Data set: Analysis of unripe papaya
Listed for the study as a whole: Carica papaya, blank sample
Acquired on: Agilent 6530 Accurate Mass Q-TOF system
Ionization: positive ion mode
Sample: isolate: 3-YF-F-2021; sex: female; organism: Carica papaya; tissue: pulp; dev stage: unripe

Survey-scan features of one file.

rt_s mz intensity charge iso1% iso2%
212 132.101 1.4e3 - - -
212 149.954 2.8e3 - - -
213 112.006 1.9e3 - - -
213 96.962 1.6e3 - - -
213 130.966 1.8e3 - - -
213 128.950 1.6e3 - - -
213 145.050 1.4e3 - - -
214 149.957 1.9e3 - - -
215 158.002 1.9e3 - - -
215 922.010 2.9e3 1 28 -
217 182.980 1.6e3 - - -
217 151.950 2.0e3 - - -
217 180.088 1.3e3 - - -
218 145.048 1.5e3 - - -
218 175.976 1.3e3 - - -
219 145.046 1.3e3 - - -
219 158.001 2.3e3 - - -
220 128.952 1.6e3 - - -
221 182.981 1.5e3 - - -
222 203.051 1.6e3 - - -
222 151.949 2.0e3 - - -
223 140.954 1.3e3 - - -
224 175.975 1.5e3 - - -
225 198.097 1.7e3 - - -
226 145.049 1.3e3 - - -
226 112.006 2.1e3 - - -
226 129.020 1.5e3 - - -
226 128.955 1.3e3 - - -
226 145.045 1.3e3 - - -
227 125.986 3.5e3 - - -
227 158.001 2.6e3 - - -
227 128.950 1.4e3 - - -
228 149.952 2.8e3 - - -
228 96.961 1.7e3 - - -
229 182.977 1.6e3 - - -
230 182.981 1.3e3 - - -
230 143.001 2.4e3 - - -
230 128.025 1.5e3 - - -
230 272.185 2.0e3 - - -
230 129.022 1.3e3 - - -
231 122.964 2.4e3 - - -
232 168.049 3.1e3 - - -
232 272.183 2.4e3 1 22 -
233 153.033 1.3e3 - - -
233 270.137 3.8e3 - - -
233 182.982 1.5e3 - - -
234 270.131 3.6e3 1 19 -
235 130.965 2.0e3 - - -
237 203.051 1.5e3 - - -
239 128.954 1.4e3 - - -
239 142.998 1.9e3 - - -
240 182.976 1.7e3 - - -
240 198.095 1.4e3 - - -
241 140.955 1.6e3 - - -
243 152.035 1.3e3 - - -
244 270.129 1.3e3 - - -
244 125.987 3.3e3 - - -
245 130.966 1.9e3 - - -
245 125.983 3.1e3 - - -
245 96.961 1.6e3 - - -
249 182.978 1.7e3 - - -
249 158.001 3.0e3 - - -
249 128.025 1.3e3 - - -
250 158.004 2.2e3 - - -
251 182.981 1.6e3 - - -
251 168.049 3.3e3 - - -
251 152.035 1.5e3 - - -
251 203.053 1.5e3 - - -
252 153.948 1.3e3 - - -
252 149.952 2.7e3 - - -
252 182.977 1.5e3 - - -
252 129.021 1.3e3 - - -
254 180.137 1.8e3 - - -
256 130.085 1.4e3 - - -
256 182.980 1.7e3 - - -
256 152.037 1.3e3 - - -
257 151.950 2.0e3 - - -
258 228.158 2.0e3 - - -
259 139.968 1.3e3 - - -
259 143.000 2.6e3 - - -
261 149.955 2.7e3 - - -
261 152.033 1.3e3 - - -
265 182.977 1.8e3 - - -
268 158.001 2.8e3 - - -
268 128.950 1.6e3 - - -
268 175.974 1.4e3 - - -
268 223.988 1.3e3 - - -
268 153.948 1.4e3 - - -
269 128.025 1.3e3 - - -
270 145.048 1.4e3 - - -
271 152.035 1.4e3 - - -
271 112.006 2.4e3 - - -
272 182.979 1.8e3 - - -
272 122.964 2.0e3 - - -
272 128.951 1.4e3 - - -
273 129.020 1.4e3 - - -
274 228.158 2.9e3 - - -
274 182.980 2.0e3 - - -
277 182.976 1.7e3 - - -
278 128.952 1.9e3 - - -
279 168.049 3.5e3 - - -
280 198.096 1.6e3 - - -
282 228.159 1.6e3 - - -
283 175.975 1.3e3 - - -
284 182.980 1.9e3 - - -
284 96.961 2.0e3 - - -
284 223.986 1.3e3 - - -
285 329.142 1.4e3 - - -
285 203.049 1.8e3 - - -
285 151.948 1.8e3 - - -
286 128.951 1.5e3 - - -
288 310.126 1.7e3 1 27 -
288 329.139 1.7e3 - - -
288 129.022 1.3e3 - - -
289 97.968 3.6e3 - - -
289 130.964 1.9e3 - - -
289 130.966 2.0e3 - - -
290 153.948 1.6e3 - - -
293 152.035 1.4e3 - - -
294 125.985 3.9e3 - - -
295 223.987 1.3e3 - - -
295 182.977 1.6e3 - - -
300 158.000 2.2e3 - - -
300 128.952 1.6e3 - - -
301 182.978 1.5e3 - - -
303 272.186 1.5e3 - - -
304 182.977 1.9e3 - - -
304 203.051 1.4e3 - - -
304 158.000 2.1e3 - - -
304 310.126 1.5e3 - - -
305 223.987 1.6e3 - - -
306 84.960 3.6e3 - - -
306 158.002 1.9e3 - - -
306 128.025 1.4e3 - - -
309 158.001 2.2e3 - - -
309 175.975 1.3e3 - - -
310 143.001 2.7e3 - - -
311 122.964 1.8e3 - - -
312 182.975 1.6e3 - - -
312 128.951 1.6e3 - - -
315 182.980 1.7e3 - - -
315 152.037 1.3e3 - - -
317 149.952 3.1e3 - - -
318 153.033 1.3e3 - - -
320 112.006 2.7e3 - - -
320 157.999 2.1e3 - - -
320 128.951 1.3e3 - - -
321 128.020 1.3e3 - - -
322 182.981 1.9e3 - - -
322 203.053 1.4e3 - - -
323 149.952 3.5e3 - - -
324 182.978 1.6e3 - - -
327 195.122 1.9e3 - - -
328 128.026 1.5e3 - - -
329 153.035 1.3e3 - - -
330 121.083 2.3e3 - - -
331 153.032 1.3e3 - - -
331 131.049 1.5e3 - - -
332 328.137 3.2e3 - - -
335 130.965 2.0e3 - - -
335 128.023 1.5e3 - - -
337 223.987 1.3e3 - - -
337 232.979 1.3e3 - - -
338 152.035 1.8e3 - - -
338 182.979 1.7e3 - - -
339 128.953 1.3e3 - - -
341 143.000 2.8e3 - - -
344 153.948 1.4e3 - - -
344 223.986 1.5e3 - - -
345 182.981 1.9e3 - - -
345 96.961 1.8e3 - - -
345 203.050 1.3e3 - - -
345 158.001 2.4e3 - - -
345 130.965 1.9e3 - - -
346 128.948 1.7e3 - - -
347 328.134 1.8e3 - - -
348 175.975 1.5e3 - - -
348 182.981 2.0e3 - - -
351 143.000 2.3e3 - - -
352 153.948 1.4e3 - - -
353 223.990 1.3e3 - - -
354 121.051 2.2e3 - - -
354 128.027 1.3e3 - - -
355 128.951 1.5e3 - - -
356 152.035 1.5e3 - - -
357 153.949 1.6e3 - - -
357 157.998 2.1e3 - - -
358 158.002 2.7e3 - - -
359 152.038 1.5e3 - - -
359 129.021 1.6e3 - - -
359 223.988 1.3e3 - - -
362 182.977 1.8e3 - - -
362 112.006 2.5e3 - - -
363 149.951 3.1e3 - - -
364 140.956 1.4e3 - - -
364 151.949 2.0e3 - - -
365 111.009 2.6e3 - - -
366 232.980 1.3e3 - - -
367 128.952 1.5e3 - - -
367 128.025 1.6e3 - - -
368 97.968 3.8e3 - - -
368 175.975 1.3e3 - - -
369 111.011 2.3e3 - - -
369 158.001 2.3e3 - - -
370 152.036 1.4e3 - - -
370 223.986 1.3e3 - - -
371 182.978 1.7e3 - - -
372 130.966 1.8e3 - - -
372 153.948 1.4e3 - - -
373 175.974 1.3e3 - - -
375 151.950 2.0e3 - - -
376 168.050 3.9e3 - - -
377 149.953 3.5e3 - - -
380 130.966 1.9e3 - - -
381 203.053 1.4e3 - - -
381 223.989 1.3e3 - - -
383 158.004 1.7e3 - - -
383 232.980 1.5e3 - - -
384 122.964 2.1e3 - - -
385 153.949 1.5e3 - - -
385 129.022 1.3e3 - - -
385 151.949 2.3e3 - - -
385 112.006 2.3e3 - - -
385 182.979 2.3e3 - - -
385 152.036 1.4e3 - - -
389 130.965 2.1e3 - - -
389 182.980 2.0e3 - - -
389 143.001 2.7e3 - - -
391 182.978 1.7e3 - - -
391 153.947 1.5e3 - - -
392 128.951 1.6e3 - - -
395 223.987 1.4e3 - - -
396 182.980 2.0e3 - - -
396 168.049 3.5e3 - - -
396 153.952 1.3e3 - - -
396 158.003 1.8e3 - - -
397 128.953 1.3e3 - - -
398 152.036 1.3e3 - - -
398 128.949 1.5e3 - - -
398 66.019 1.4e3 - - -
398 153.033 1.3e3 - - -
398 129.021 1.4e3 - - -
399 111.010 2.2e3 - - -
401 232.979 1.3e3 - - -
401 143.000 2.9e3 - - -
401 128.951 1.6e3 - - -
402 220.117 3.1e3 - - -
402 182.977 1.8e3 - - -
404 175.974 1.5e3 - - -
405 158.001 2.6e3 - - -
405 130.965 2.0e3 - - -
407 128.024 1.5e3 - - -
407 151.952 1.7e3 - - -
410 182.978 1.7e3 - - -
410 232.978 1.3e3 - - -
410 153.948 1.5e3 - - -
412 130.965 1.8e3 - - -
413 128.951 1.5e3 - - -
414 182.978 1.7e3 - - -
416 203.054 1.3e3 - - -
416 129.020 1.3e3 - - -
416 223.986 1.3e3 - - -
417 96.961 2.0e3 - - -
417 382.171 1.3e3 - - -
420 182.979 2.1e3 - - -
420 143.002 2.3e3 - - -
422 382.171 1.4e3 - - -
423 223.988 1.3e3 - - -
424 168.049 3.5e3 - - -
425 220.116 1.5e3 - - -
426 152.036 1.5e3 - - -
426 203.054 1.3e3 - - -
427 128.952 1.6e3 - - -
428 130.965 2.1e3 - - -
430 111.011 1.8e3 - - -
430 922.010 2.9e3 - - -
430 128.025 1.8e3 - - -
430 112.006 2.7e3 - - -
433 140.956 1.4e3 - - -
433 232.978 1.4e3 - - -
433 152.036 1.5e3 - - -
435 128.026 1.5e3 - - -
435 168.052 3.9e3 - - -
435 152.040 1.5e3 - - -
436 182.980 1.9e3 - - -
438 175.977 1.3e3 - - -
438 182.980 1.7e3 - - -
439 175.973 1.4e3 - - -
439 153.949 1.5e3 - - -
443 182.980 1.9e3 - - -
444 223.988 1.4e3 - - -
445 122.964 2.2e3 - - -
446 175.976 1.5e3 - - -
447 140.953 1.3e3 - - -
447 182.974 1.3e3 - - -
449 168.050 3.8e3 1 21 -
449 151.949 2.3e3 - - -
451 959.964 2.7e3 - - -
451 140.956 1.3e3 - - -
453 153.033 1.4e3 - - -
453 182.980 1.9e3 - - -
455 116.053 1.3e3 - - -
456 128.951 1.7e3 - - -
456 152.036 1.6e3 - - -
456 122.967 1.6e3 - - -
457 223.990 1.5e3 - - -
457 158.001 2.5e3 - - -
460 182.975 1.6e3 - - -
461 149.952 3.6e3 - - -
461 232.980 1.3e3 - - -
462 128.025 1.7e3 - - -
463 117.933 1.3e3 - - -
463 182.977 1.9e3 - - -
465 129.022 1.4e3 - - -
465 122.963 1.8e3 - - -
468 232.978 1.5e3 - - -
469 158.001 2.3e3 - - -
470 232.982 1.4e3 - - -
470 232.977 1.4e3 - - -
470 223.986 1.4e3 - - -
472 182.981 1.7e3 - - -
472 122.963 2.0e3 - - -
473 182.977 1.8e3 - - -
474 128.024 1.6e3 - - -
475 175.974 1.5e3 - - -
477 149.044 1.4e3 - - -
479 232.980 1.3e3 - - -
480 128.951 1.7e3 - - -
483 182.976 1.6e3 - - -
484 232.979 1.5e3 - - -
485 149.044 1.4e3 - - -
486 128.952 1.3e3 - - -
488 129.022 1.3e3 - - -
488 143.000 3.0e3 - - -
491 153.948 1.6e3 - - -
493 153.946 1.3e3 - - -
495 158.000 2.5e3 - - -
495 128.951 1.6e3 - - -
496 182.977 1.9e3 - - -
497 223.987 1.6e3 - - -
498 185.066 1.3e3 - - -
498 175.975 1.3e3 - - -
499 111.009 2.7e3 - - -
499 223.985 1.4e3 - - -
500 182.981 2.1e3 - - -
500 232.977 1.6e3 - - -
500 152.036 1.4e3 - - -
501 170.046 1.3e3 - - -
503 149.043 1.4e3 - - -
504 182.979 1.5e3 - - -
507 169.050 1.3e3 - - -
507 149.044 1.3e3 - - -
508 128.024 1.5e3 - - -
508 133.066 1.4e3 - - -
508 153.947 1.4e3 - - -
509 182.977 2.0e3 - - -
509 128.950 1.5e3 - - -
509 153.950 1.6e3 - - -
511 140.954 1.4e3 - - -
512 175.975 1.4e3 - - -
514 153.034 1.4e3 - - -
514 140.957 1.3e3 - - -
517 182.976 1.9e3 - - -
517 149.043 1.7e3 - - -
518 158.001 2.3e3 - - -
520 129.020 1.5e3 - - -
521 232.979 1.8e3 - - -
523 140.955 1.6e3 - - -
523 84.960 4.0e3 - - -
523 232.976 1.4e3 - - -
524 158.001 2.1e3 - - -
525 112.006 2.5e3 - - -
525 182.978 1.6e3 - - -
526 152.036 1.5e3 - - -
526 153.032 1.3e3 - - -
529 130.965 2.1e3 - - -
529 122.963 2.2e3 - - -
529 128.024 1.7e3 - - -
529 153.950 1.5e3 - - -
531 223.986 1.4e3 - - -
531 232.978 1.7e3 - - -
531 182.979 1.6e3 - - -
534 143.000 2.8e3 - - -
534 133.066 1.3e3 - - -
534 149.044 1.5e3 - - -
536 128.951 1.8e3 - - -
537 158.000 2.5e3 - - -
538 129.021 1.6e3 - - -
538 97.968 3.8e3 - - -
538 128.954 1.4e3 - - -
541 223.987 1.3e3 - - -
541 96.961 2.1e3 - - -
542 153.948 1.6e3 - - -
544 152.038 1.3e3 - - -
545 158.001 2.4e3 - - -
545 232.979 1.5e3 - - -
545 175.975 1.4e3 - - -
545 152.036 1.4e3 - - -
548 182.979 1.9e3 - - -
553 434.018 2.0e3 - - -
